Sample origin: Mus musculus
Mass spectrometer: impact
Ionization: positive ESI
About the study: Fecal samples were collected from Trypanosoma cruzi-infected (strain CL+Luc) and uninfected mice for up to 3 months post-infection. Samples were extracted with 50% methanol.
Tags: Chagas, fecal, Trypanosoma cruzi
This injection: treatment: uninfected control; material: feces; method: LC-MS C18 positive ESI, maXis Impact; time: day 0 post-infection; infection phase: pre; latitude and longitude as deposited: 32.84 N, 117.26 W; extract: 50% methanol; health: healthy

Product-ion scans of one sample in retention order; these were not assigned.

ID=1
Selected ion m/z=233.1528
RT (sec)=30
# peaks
69.077|7;70.069|10;72.086|15;74.065|8;83.067|7;84.050|15;84.087|34;86.101|100;98.981|23;110.076|18;
116.076|7;120.071|6;125.076|6;129.107|18;130.091|18;132.106|7;142.091|7;147.117|9;155.024|6;156.078|8;
162.997|6;203.056|9

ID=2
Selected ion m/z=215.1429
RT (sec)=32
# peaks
70.072|23;72.087|64;74.066|17;84.087|100;84.966|19;86.103|16;102.976|5;110.077|18;116.075|39;119.025|6;
129.108|20;130.091|42;132.104|5;133.039|7;142.039|6;147.119|14;156.976|5;158.930|5;174.988|5;189.038|5;
203.054|10;205.050|5

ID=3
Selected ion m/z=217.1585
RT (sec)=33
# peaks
70.072|24;72.087|86;74.067|17;84.050|11;84.087|100;84.965|11;86.102|12;101.013|12;102.060|5;110.029|7;
113.017|5;116.075|24;118.094|9;119.023|21;129.009|17;129.107|21;130.091|26;131.023|10;143.023|11;147.018|18;
147.118|14;161.035|6

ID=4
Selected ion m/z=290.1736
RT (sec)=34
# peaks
72.087|49;74.065|16;84.086|25;86.102|100;102.059|17;116.075|28;128.112|27;129.008|16;129.107|28;130.053|16;
130.090|21;136.081|22;143.122|22;145.101|16;157.138|19;158.096|16;159.081|19;161.033|20;173.133|47;175.121|31;
177.090|16;191.105|16

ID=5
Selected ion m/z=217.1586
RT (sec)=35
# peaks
70.072|13;72.087|100;73.090|5;74.067|16;84.051|7;84.087|52;84.965|7;85.089|5;86.103|8;101.014|10;
110.076|5;116.076|26;118.092|7;119.022|19;129.008|12;129.106|12;130.092|23;131.024|7;143.024|7;147.018|14;
147.118|5;161.035|10

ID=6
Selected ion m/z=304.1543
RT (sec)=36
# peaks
72.087|64;74.067|16;84.050|43;84.087|40;86.102|100;102.060|27;110.076|57;116.075|32;118.091|28;120.087|22;
124.043|42;129.108|47;130.092|23;133.066|16;137.051|35;141.069|29;143.123|68;159.081|37;170.051|25;173.133|47;
183.118|16;187.072|20

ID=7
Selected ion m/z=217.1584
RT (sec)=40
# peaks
70.072|11;72.087|100;73.088|2;74.066|2;84.051|2;84.086|11;84.965|2;86.102|11;98.065|2;101.014|3;
110.075|2;116.076|24;117.079|2;118.091|5;119.023|2;129.106|1;130.091|7;132.109|3;136.080|1;147.019|2;
147.115|2;156.107|1

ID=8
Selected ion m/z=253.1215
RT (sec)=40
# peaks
84.086|30;86.102|10;110.076|31;118.071|8;119.054|14;120.085|28;123.049|24;130.092|14;136.048|6;136.079|100;
137.050|74;138.050|7;147.049|16;149.076|9;150.062|7;161.076|11;163.053|6;165.059|39;182.085|8;193.063|7;
195.116|14;234.956|12

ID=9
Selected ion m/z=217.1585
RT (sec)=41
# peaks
70.072|14;72.087|100;73.091|2;74.067|2;84.049|3;84.087|10;86.102|14;98.066|1;100.083|1;101.012|1;
110.077|4;116.075|28;117.077|2;118.091|5;119.024|2;120.084|2;129.106|3;130.092|4;132.107|3;158.085|1;
173.132|1;176.995|1

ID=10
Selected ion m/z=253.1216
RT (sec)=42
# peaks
70.072|7;84.085|13;86.102|6;110.076|28;118.071|9;119.053|9;120.086|34;123.048|21;129.107|10;130.091|6;
136.080|71;137.050|100;147.049|7;147.117|6;149.077|6;161.073|5;163.054|6;165.059|28;178.138|6;182.085|6;
195.117|10;234.955|9

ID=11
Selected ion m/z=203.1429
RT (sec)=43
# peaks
69.077|6;70.071|4;72.088|5;84.052|6;84.086|25;86.102|100;91.060|4;98.103|5;103.058|7;110.075|14;
110.983|4;116.079|7;120.086|14;129.107|7;130.059|5;130.090|7;132.107|16;136.081|4;174.986|5

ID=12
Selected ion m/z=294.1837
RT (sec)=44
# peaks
84.050|9;84.087|100;86.103|11;107.054|17;110.074|12;119.054|19;120.086|96;123.047|11;129.107|18;130.055|11;
130.091|22;136.080|47;137.084|11;147.049|8;147.117|13;150.061|8;156.082|10;165.058|24;166.090|16;182.085|15;
206.123|28;240.055|8
